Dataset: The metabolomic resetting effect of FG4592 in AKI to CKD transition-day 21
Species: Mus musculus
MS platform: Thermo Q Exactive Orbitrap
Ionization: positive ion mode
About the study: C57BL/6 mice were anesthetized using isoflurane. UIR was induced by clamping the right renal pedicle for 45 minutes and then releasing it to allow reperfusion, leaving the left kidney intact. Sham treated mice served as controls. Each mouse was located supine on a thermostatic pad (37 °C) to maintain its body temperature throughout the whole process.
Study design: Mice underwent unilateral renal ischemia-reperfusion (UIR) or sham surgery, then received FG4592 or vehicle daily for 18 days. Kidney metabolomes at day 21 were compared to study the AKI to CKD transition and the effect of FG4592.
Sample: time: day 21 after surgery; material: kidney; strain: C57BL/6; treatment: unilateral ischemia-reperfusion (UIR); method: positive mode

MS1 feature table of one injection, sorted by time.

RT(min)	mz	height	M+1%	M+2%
9.95	128.1	7.5e5	-	-
9.95	89.5	3.4e5	-	-
9.95	133.1	2.1e5	-	-
9.98	307.3	1.7e6	-	-
9.98	151.1	5.1e5	-	-
9.98	228.2	1.8e5	-	-
10.00	120.1	6.3e5	-	-
10.00	187.1	3.3e5	-	-
10.00	245.1	2.1e5	-	-
10.00	168.1	2.0e5	-	-
10.00	155.1	1.9e5	-	-
10.00	113.1	1.7e5	-	-
10.03	132.1	2.9e6	-	-
10.03	136.1	9.4e5	18	-
10.03	156.0	3.6e5	-	-
10.03	221.1	3.3e5	-	-
10.03	374.2	3.2e5	-	-
10.03	403.2	3.0e5	-	-
10.03	185.1	2.2e5	-	-
10.06	190.0	2.7e6	-	-
10.06	144.1	8.8e5	-	-
10.06	144.1	4.4e5	-	-
10.06	125.1	2.2e5	-	-
10.08	280.2	3.6e6	-	-
10.08	331.2	1.2e6	-	-
10.08	350.3	1.1e6	-	-
10.08	112.0	5.4e5	-	-
10.08	111.1	2.8e5	-	-
10.11	200.5	6.4e5	-	-
10.11	151.1	5.0e5	-	-
10.11	198.2	4.3e5	-	-
10.11	110.5	3.3e5	-	-
10.11	149.1	1.8e5	-	-
10.13	137.0	2.0e6	-	-
10.13	300.3	1.2e6	-	-
10.13	136.1	8.3e5	-	-
10.13	300.8	5.1e5	-	-
10.13	114.1	4.8e5	-	-
10.13	244.2	4.0e5	-	-
10.13	238.1	3.0e5	-	-
